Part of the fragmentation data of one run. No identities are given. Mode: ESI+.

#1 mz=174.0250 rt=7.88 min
79.0443/17
89.0362/23
89.0420/11
91.0559/88
105.0734/25
107.0032/11
116.0508/44
117.0554/54
117.0634/12
118.0661/100
119.0684/11
128.0673/10
130.0791/12
131.0433/18
131.0723/15
132.0937/10
133.1025/13
142.0864/13
144.0398/17
144.0482/30
158.0947/15
172.0406/98

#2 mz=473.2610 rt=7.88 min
94.0382/41
121.0727/43
123.0782/100
130.0683/48
133.0880/41
144.0838/47
177.0539/42
186.1094/49
195.1074/54
206.0529/42
218.1480/69
262.1250/54
287.1712/55
308.0558/49
329.0832/53
343.1376/79
351.1615/43
355.2373/47
393.2610/99
437.2312/53
437.2797/52
473.2612/91

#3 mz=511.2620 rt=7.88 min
159.0910/100
160.0770/94
162.1070/34
184.0758/87
259.1345/89
288.1021/59
296.1393/93
334.0840/40
363.1580/61
392.1736/41
403.1006/38
412.2155/41
416.9019/84
435.1574/44
440.2003/57
447.2885/34
451.2230/44
460.1695/41
465.2387/44
480.2882/37
493.1517/66
495.2633/40

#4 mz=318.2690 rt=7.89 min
60.0434/13
95.0880/13
122.0678/15
133.1068/14
149.0673/19
183.1216/15
218.1983/11
240.0881/18
244.1017/11
252.2642/10
256.1012/48
256.1145/13
257.1070/98
257.1209/100
264.2679/12
265.2739/15
270.2848/12
277.1936/14
282.2761/11
283.2875/12
287.0841/13
300.2503/11

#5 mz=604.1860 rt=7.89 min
149.0247/10
160.0771/8
207.0668/100
215.0926/17
247.0948/5
250.2290/6
277.0786/8
297.0371/7
314.1339/5
319.1236/4
335.1119/6
355.0852/5
364.1212/4
409.2393/7
413.1260/69
414.1309/14
421.1599/4
476.2813/6
529.2355/4
574.2298/5

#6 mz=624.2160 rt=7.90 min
160.0723/49
160.0813/50
174.0565/40
228.1367/34
245.0231/34
269.1099/50
305.1296/42
305.6882/100
317.0915/37
384.1581/64
396.1545/44
412.1764/50
463.1964/35
516.1808/34
538.3058/42
561.2123/33
562.1888/66
562.2101/55
562.2326/39
593.2233/60
594.2133/35
624.2104/45

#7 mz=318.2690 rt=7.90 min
95.0512/4
109.0991/5
123.0835/5
130.0657/6
133.1054/6
136.0807/7
139.0362/5
172.0880/12
174.0984/8
192.1085/5
195.0688/7
203.1505/10
252.2688/4
256.1007/35
257.1093/100
273.1419/5
273.1907/6
282.2836/5
287.1130/6
300.1550/5
300.2595/5
300.2733/6

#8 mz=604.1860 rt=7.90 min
130.0527/5
149.0227/13
149.0339/6
157.0506/7
160.0760/9
207.0660/100
215.0879/10
215.0994/10
242.0396/5
247.1023/6
255.1604/6
268.2102/6
274.1206/5
355.0842/18
410.1787/5
413.1215/34
413.1374/16
414.1300/8
469.2525/5
496.7528/7
545.3403/6
604.1927/5

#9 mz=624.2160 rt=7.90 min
160.0747/54
160.0840/60
329.1773/57
386.2198/81
400.2118/46
405.2036/100
417.1592/74
422.2061/44
446.2305/59
450.1613/60
486.2435/58
491.1973/44
503.3259/48
516.2016/58
535.2974/69
543.6740/46
547.2780/48
555.9459/52
567.2783/58
583.3337/56
593.2238/51
624.2141/52

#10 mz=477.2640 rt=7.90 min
91.0585/52
107.0892/36
175.0845/26
184.0936/25
196.1648/36
235.0259/31
254.2231/45
289.0996/28
303.1639/27
327.1700/25
331.1095/28
334.7523/100
367.1452/29
377.2680/28
388.1334/33
416.1559/41
416.2900/30
418.1923/26
419.2401/75
457.1199/34
459.2469/25
460.2129/28

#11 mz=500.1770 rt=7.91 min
130.0650/93
135.0792/34
161.0726/45
211.0985/51
232.1029/33
243.0968/37
246.1121/34
256.0977/40
338.0969/36
340.2177/37
343.1550/36
344.1308/52
359.1542/43
371.1388/100
383.1465/40
384.1544/57
386.1437/39
395.1462/63
414.1827/43
415.1845/36
470.1752/50
485.1849/85

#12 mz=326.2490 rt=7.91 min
107.0877/26
119.0869/14
130.0753/15
134.1033/19
145.0685/14
147.1160/23
147.1215/14
151.0769/25
171.1131/18
181.0761/100
190.9536/20
191.1613/15
203.1092/77
209.0888/14
209.1275/19
225.1658/19
239.1074/26
244.1750/16
250.1588/24
268.0423/67
296.0389/32
297.1243/18

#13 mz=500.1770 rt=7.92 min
117.0592/47
119.0792/70
216.1282/87
228.1126/57
269.1096/48
274.0828/68
316.1214/42
358.1360/76
358.2059/52
359.1644/51
370.1281/67
371.1409/65
372.1476/51
382.1217/48
399.1629/66
401.2138/42
401.2433/85
407.1502/42
430.2003/48
454.3344/54
485.1774/50
500.1767/100

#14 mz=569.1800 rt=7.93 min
137.0985/10
156.1097/10
160.0742/17
160.0865/12
184.0762/12
197.1170/13
207.0702/36
229.0456/12
265.1064/100
265.1197/24
295.1232/22
323.1478/22
336.1546/10
345.1371/13
359.0772/15
397.1992/9
398.3033/10
411.2358/9
453.1209/17
453.1363/12
488.8611/16
551.2980/10

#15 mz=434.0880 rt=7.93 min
125.0078/9
128.0522/15
135.0823/14
137.0481/11
145.0499/8
155.0336/25
160.0771/63
161.0804/12
168.0490/10
178.1331/10
183.0546/100
184.0592/45
184.0760/11
207.0664/13
214.0734/34
243.0229/62
274.0395/13
306.1433/9
335.1930/11
352.2081/9
365.7032/10
393.1915/13

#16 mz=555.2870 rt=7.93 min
145.0511/40
160.0752/100
191.1512/41
229.1276/61
314.2072/64
393.2803/51
398.1794/76
409.1709/41
413.2487/38
414.7444/34
418.8762/41
429.1550/34
433.2216/37
435.2007/79
447.2247/39
460.2088/36
469.2022/40
495.2369/43
509.2726/41
524.1971/41
524.2247/46
525.2252/63

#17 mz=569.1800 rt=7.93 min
145.0572/8
157.1273/11
160.0783/27
207.0683/9
265.1071/100
266.1161/9
339.1808/7
419.2021/7
422.2139/8
453.1084/10
453.1231/8
507.1268/9
507.1475/8
508.5557/11
511.1463/12
511.1681/8
528.1406/10
533.2772/8
537.1744/8
538.1456/11
539.2672/9
551.3243/11

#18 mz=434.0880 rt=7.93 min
100.1149/8
121.0495/11
130.0691/9
144.0492/10
155.0336/18
156.0631/10
160.0749/100
161.0771/11
168.0457/14
183.0531/59
184.0564/10
184.0672/20
185.0627/9
193.0253/9
207.0719/9
243.0197/23
243.0283/13
244.0229/11
257.0982/10
274.0429/24
284.0911/12
417.2086/9

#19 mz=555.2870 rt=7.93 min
121.0950/25
145.0615/31
156.0750/45
160.0738/100
230.1891/24
261.2094/39
272.2083/21
302.1140/22
334.6739/22
351.4117/40
358.1874/82
377.1457/27
387.1794/34
398.1571/22
412.2353/21
414.2265/42
482.1974/23
493.1839/21
494.2117/31
496.2083/21
514.2955/72
524.2245/24

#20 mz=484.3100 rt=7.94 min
101.0594/100
101.0697/14
135.0764/10
139.0778/11
147.0532/15
161.0856/14
185.0608/17
210.1052/11
211.1120/12
216.1611/12
254.0908/14
263.1393/21
287.1340/14
366.2936/13
369.1893/19
378.1451/19
386.1116/12
403.1550/10
453.1234/13
453.2556/16
454.2152/12
455.2031/16

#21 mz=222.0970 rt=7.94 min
193.0923/5
194.0952/9
206.0953/15
206.1046/6
207.1051/100
208.1049/11

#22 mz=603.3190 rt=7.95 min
160.0814/43
171.1070/25
207.0606/41
207.0694/72
225.1222/32
227.1335/24
245.0920/25
279.1028/38
343.2342/27
355.1032/39
397.2176/26
397.2372/57
413.1036/33
413.1429/27
414.2321/37
415.2294/100
417.2010/29
437.3201/31
539.0890/27
549.3132/26
586.2722/39
592.8358/22

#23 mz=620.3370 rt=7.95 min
153.0926/27
171.1084/27
213.0789/26
227.1256/66
227.1382/75
274.1887/60
292.1534/26
370.2264/35
378.7284/35
381.0746/29
391.1995/44
397.2130/46
398.2403/71
415.2356/100
415.2514/62
424.3572/32
429.1879/28
460.1805/76
460.2015/39
485.1408/50
489.1902/35
585.3236/76

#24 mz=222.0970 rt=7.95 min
193.0879/9
194.0930/11
194.1057/7
206.0967/18
207.1049/100
208.1089/14

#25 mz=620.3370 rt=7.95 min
144.0798/29
160.0717/33
160.0853/34
277.1104/44
305.1412/24
415.2348/32
430.2231/20
441.1869/22
460.1900/23
464.1125/21
479.2606/22
490.4250/33
537.7947/29
551.6540/21
559.2515/24
560.2261/22
560.2982/29
563.3712/20
574.2387/21
575.2945/37
577.2316/19
620.3381/100

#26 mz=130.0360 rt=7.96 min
77.0369/33
77.0425/55
91.0533/7
102.0453/15
103.0548/100
115.0548/5
128.0434/4
128.0523/12

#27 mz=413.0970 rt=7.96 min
149.0233/68
189.0556/51
190.0629/11
207.0677/16
247.0905/4
281.0509/4
297.0409/100
298.0369/5
298.0479/14
355.0818/16
355.0948/11
356.0874/5

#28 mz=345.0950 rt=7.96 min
122.0665/6
145.0502/8
147.1057/6
154.0265/100
154.0329/42
155.0262/12
155.0368/10
160.0817/7
168.0871/7
189.0440/8
212.1239/6
238.1592/6
272.2003/6
275.0687/7
277.1007/6
285.1943/13
287.1736/11
291.1442/7
304.1811/19
305.1813/6
317.1594/11
328.3180/20

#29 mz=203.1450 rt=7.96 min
79.0505/23
91.0522/50
95.0823/16
95.0877/32
105.0393/19
105.0691/100
115.0512/35
115.0608/16
117.0720/29
119.0858/74
119.0933/64
121.1021/18
123.1199/16
128.0629/32
133.1039/71
145.1016/35
147.1177/35
148.1260/19
155.0858/16
159.1245/41
161.1331/32
177.0700/25

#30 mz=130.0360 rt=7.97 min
77.0393/100
77.0468/15
78.0397/5
96.0058/5
101.0410/7
102.0460/6
103.0545/77
114.0424/8
115.0655/6
124.9675/5
128.0452/15
128.0523/16
128.0655/4

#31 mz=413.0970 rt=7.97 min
149.0218/46
149.0294/29
189.0543/34
189.0650/9
190.0595/7
207.0687/16
297.0399/100
298.0428/9
355.0797/26

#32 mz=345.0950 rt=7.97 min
116.0541/5
119.0888/4
121.0228/5
134.1100/5
135.0840/18
154.0264/100
155.0352/7
156.0379/5
180.0574/8
195.0703/9
197.1249/5
198.0925/5
201.1082/5
218.0865/5
253.0873/5
286.1113/6
288.1751/13
300.1228/4
316.1117/5
327.1559/5
327.2965/13
331.2769/5

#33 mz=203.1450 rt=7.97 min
79.0583/20
91.0531/32
95.0859/24
105.0688/61
117.0352/12
119.0845/100
119.0935/38
120.9767/12
121.1018/25
129.0868/14
131.0896/13
133.1024/43
144.0732/11
145.0997/20
147.1166/22
151.0565/15
153.0741/15
161.0854/13
161.1351/25
165.0126/19
188.1185/21
190.0867/17

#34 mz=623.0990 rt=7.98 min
149.0184/10
149.0328/8
160.0734/27
160.0822/28
164.0810/18
207.0665/100
229.0382/8
229.0497/21
236.1801/9
280.1747/10
284.1234/18
288.1280/18
315.2314/19
417.0654/9
417.1422/11
435.0905/14
457.0983/29
458.0858/9
476.8726/17
562.2545/12
579.8231/17
585.8898/9

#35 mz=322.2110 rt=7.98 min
96.0842/39
112.0935/44
119.0848/29
127.1139/21
130.0666/32
145.0510/41
156.8775/29
160.0806/76
165.1389/41
165.1634/21
170.0633/46
181.9517/21
204.0763/21
207.1083/25
223.1272/23
228.1057/24
262.0887/26
265.1518/23
279.0721/40
280.1192/35
295.1442/22
322.2156/100

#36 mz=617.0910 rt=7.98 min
103.0596/34
119.0954/53
160.0727/44
160.0901/58
161.0814/52
169.0768/44
205.0509/32
245.0204/34
245.0411/86
245.0524/38
293.1192/37
316.0836/33
350.1982/49
385.1689/37
394.0648/60
437.1657/34
458.2536/33
509.1910/47
529.3627/100
574.7906/35
587.3395/48
599.1440/53

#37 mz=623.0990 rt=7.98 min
146.0646/16
149.0226/40
149.0287/26
160.0750/50
160.0893/23
207.0639/100
207.0739/68
208.0779/35
229.0520/80
288.1369/20
294.2528/15
314.1433/19
416.1805/30
417.0580/22
435.0992/14
436.1232/23
447.1996/19
448.2492/15
457.0934/15
514.1943/16
518.1732/15
580.3881/15

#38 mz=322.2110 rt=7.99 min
89.0417/35
107.0837/36
128.0525/30
130.0643/43
139.0620/48
142.1629/41
150.1333/49
152.9886/30
155.1112/47
157.0915/32
160.0762/100
175.1166/64
210.1534/35
222.1314/40
237.0773/32
240.2408/36
260.2138/52
263.2078/51
264.1395/43
265.1788/60
277.1821/51
281.1005/31

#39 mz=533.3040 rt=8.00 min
103.0614/100
113.0594/38
119.0878/34
150.0674/31
160.0748/53
210.1527/30
213.1415/48
251.1025/49
256.1078/37
277.1314/36
306.2102/33
315.0261/29
349.1482/30
355.1530/30
376.2146/40
434.2929/40
435.1943/32
472.2684/60
479.2976/34
486.9709/45
505.1758/43
518.2271/41

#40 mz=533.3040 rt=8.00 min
132.0437/82
160.0739/63
184.0819/55
244.1001/97
258.0915/66
287.1241/73
295.1930/81
306.1949/65
308.1440/65
317.1506/56
338.0823/71
341.2391/66
344.1529/55
353.2260/63
354.0754/71
372.2377/61
418.2244/58
431.2929/61
474.2359/75
501.7787/100
502.1141/82
516.2289/73

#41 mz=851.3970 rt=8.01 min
160.0728/4
245.1107/4
437.1930/100
438.1886/12
438.2039/18
690.2639/6
843.8584/10
851.4054/11

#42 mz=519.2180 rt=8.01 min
132.1043/11
144.0442/6
157.1082/9
160.0750/6
161.0768/6
192.1422/7
250.1741/6
282.1088/8
306.1376/6
313.1126/8
314.1335/12
328.1382/100
328.1549/85
328.1686/15
329.1477/46
351.1715/10
359.1623/23
431.2943/7
437.2251/8
458.1545/7
488.2191/6
519.2134/6

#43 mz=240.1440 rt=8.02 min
69.0709/14
159.0286/40
165.0736/16
167.0761/15
170.0963/100
170.1066/84
171.1038/77
172.1078/17
180.0945/13
182.0984/68
183.1052/42
183.1144/37
184.1123/68
185.1246/30
196.1115/74
197.1144/21
197.1257/18
198.1273/21
199.0552/12
210.1251/29
224.1520/37
225.0732/25

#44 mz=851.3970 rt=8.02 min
162.0628/10
233.0525/7
237.1673/12
293.1398/6
300.1286/9
437.1944/100
438.1906/24
438.2153/8
438.3067/12
492.1767/9
545.2448/8
591.2000/8
600.3121/8
609.8509/12
613.2397/6
690.2504/6
749.8661/8
755.5069/6
802.3216/5
835.3408/7
835.8312/6
851.3847/14

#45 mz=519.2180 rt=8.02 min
131.0730/4
190.1660/5
312.7906/4
314.1268/5
315.0717/4
327.1593/5
328.1456/100
329.1356/5
329.1546/11
359.1632/11
447.1674/4

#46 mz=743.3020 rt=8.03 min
160.0740/3
175.0988/3
211.9731/2
235.1307/4
280.1772/3
319.2473/4
429.2365/5
430.1212/4
431.1574/3
437.2703/4
465.2344/3
471.2021/3
490.1626/3
506.2672/3
527.2379/3
601.3914/3
623.2657/6
677.3561/3
708.3373/3
712.3672/4
713.3256/3
743.3120/100

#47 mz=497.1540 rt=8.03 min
86.0944/54
95.0861/49
118.0529/49
128.0511/87
160.0687/54
160.0803/100
160.0883/48
173.1040/60
209.1415/77
234.0964/68
234.1267/56
257.1101/84
265.1814/49
290.1677/52
292.1197/88
293.1052/50
342.1598/80
402.2135/49
457.2045/68
457.2343/53
466.2230/49
469.2131/66

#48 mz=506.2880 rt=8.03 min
87.0507/46
145.0513/34
160.0770/100
160.0859/61
161.0881/38
235.1505/49
262.1314/52
271.1263/44
274.1158/36
282.1513/34
299.1353/39
316.1222/68
326.1863/37
327.1188/70
332.1203/87
360.1671/35
403.1377/68
405.2606/46
417.1391/37
444.2538/40
475.2868/38
488.3474/38

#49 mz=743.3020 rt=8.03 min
89.0536/3
160.0758/4
242.1035/4
257.1205/3
286.0857/3
371.7478/3
374.0905/3
420.1930/16
485.2122/3
489.5042/3
554.2376/3
556.3047/4
580.6840/3
583.2618/4
639.2667/6
657.2804/3
685.4062/3
698.1276/3
698.3958/3
712.3530/3
713.3331/5
743.3110/100

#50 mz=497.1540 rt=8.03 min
91.0556/65
134.1032/56
149.0647/55
150.1029/58
241.1488/58
257.1116/55
260.0948/61
262.1367/75
275.1211/56
283.7066/58
289.1529/66
300.1285/83
313.1023/100
435.1583/62
438.2658/59
439.1790/75
449.2502/52
450.7084/55
456.2003/73
456.2487/94
467.1972/73
479.2144/55

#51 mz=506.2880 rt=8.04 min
74.0241/33
100.1178/38
135.0899/39
160.0806/82
249.1941/39
257.1067/41
286.1120/36
304.1685/50
307.2427/34
315.0775/100
318.2416/36
334.2522/67
346.1502/37
398.1859/34
403.1537/37
403.2221/34
405.1729/38
418.1601/34
443.2225/44
444.1273/35
446.3083/41
476.7591/49

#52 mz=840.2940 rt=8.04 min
160.0751/7
361.0749/56
410.1585/18
411.1702/9
427.2531/9
440.1792/60
441.1718/10
502.1522/9
545.8540/8
603.6424/9
720.4310/8
747.2372/15
748.2324/14
748.2563/23
748.2783/8
749.2474/28
778.2597/100
779.2505/12
779.2778/46
796.4261/11
809.2567/12
809.2959/21

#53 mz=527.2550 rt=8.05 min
55.0590/49
101.0571/39
130.0652/61
160.0878/49
181.0829/40
184.0742/68
224.2112/100
228.1378/47
240.1133/35
259.1268/41
337.0661/48
342.1279/40
349.1560/43
364.2004/35
366.6893/47
384.2207/53
398.6531/39
466.1687/57
469.2457/46
484.2841/45
496.3124/44
497.1760/57

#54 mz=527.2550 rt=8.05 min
135.0836/70
160.0736/100
175.1456/32
207.0729/52
209.0652/51
219.1820/43
220.1853/38
256.1774/70
263.1187/50
271.2198/32
319.1265/35
334.2503/69
336.0690/34
366.1065/37
388.1543/42
435.1668/32
438.1965/35
446.6557/43
485.1829/36
499.2642/33
502.4996/73
512.1721/35

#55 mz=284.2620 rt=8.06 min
70.0663/16
88.0762/100
160.1233/14
172.9939/17
175.1460/13
213.1539/15
226.1619/19
240.1702/16
240.2739/13
241.1752/34
242.1845/16
254.1946/31
255.2009/17
266.1873/20
266.1964/49
267.1978/20
269.2159/30

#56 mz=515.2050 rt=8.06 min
95.0457/33
124.0739/22
152.1457/21
160.0805/40
184.0844/37
265.1129/30
274.1160/49
291.1643/34
299.7581/39
317.1023/22
332.1813/26
341.1572/26
352.1635/55
355.1353/30
365.1269/22
374.2585/25
383.1694/26
403.2938/27
428.7167/31
461.2045/29
486.7560/22
515.2065/100

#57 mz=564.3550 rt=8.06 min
160.0762/100
164.1251/30
220.9691/42
237.1801/74
281.1408/30
284.1763/38
304.1567/55
309.1624/34
309.2204/30
319.7868/34
320.1199/58
340.1429/34
365.1903/47
389.1854/34
399.1351/34
431.1766/54
457.3280/35
522.3323/38
523.3113/51
533.2158/74
543.3514/49
561.2158/30

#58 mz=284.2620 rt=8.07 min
88.0741/73
88.0798/85
135.0850/33
186.1166/36
198.1316/42
200.1317/54
215.1728/37
226.1576/40
227.1664/53
240.1703/47
240.1842/33
241.1842/87
243.1847/51
251.1670/35
255.2008/66
256.2009/35
266.1931/100
266.2063/59
269.2086/61

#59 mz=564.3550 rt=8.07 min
120.0531/63
130.0647/50
130.0710/68
137.1064/82
160.0737/100
261.1107/54
266.1396/89
283.1724/89
316.2213/80
340.3629/57
353.2280/55
368.2570/49
394.0775/49
401.1444/51
416.1489/79
427.1819/74
438.2244/89
504.1630/50
505.1912/59
505.5866/80
518.2582/63
551.3361/77

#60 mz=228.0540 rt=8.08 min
142.0842/4
198.0359/4
212.0541/13
213.0623/100
214.0694/12

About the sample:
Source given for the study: cover crops
Preparation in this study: Root exudates analyzed by UPLC coupled to Xevo G2-XS Q-TOF mass spectrometer in fast DDA mode.
This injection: material: root exudate
Title: CoverCrop RootExudates LCMS/MS DDA
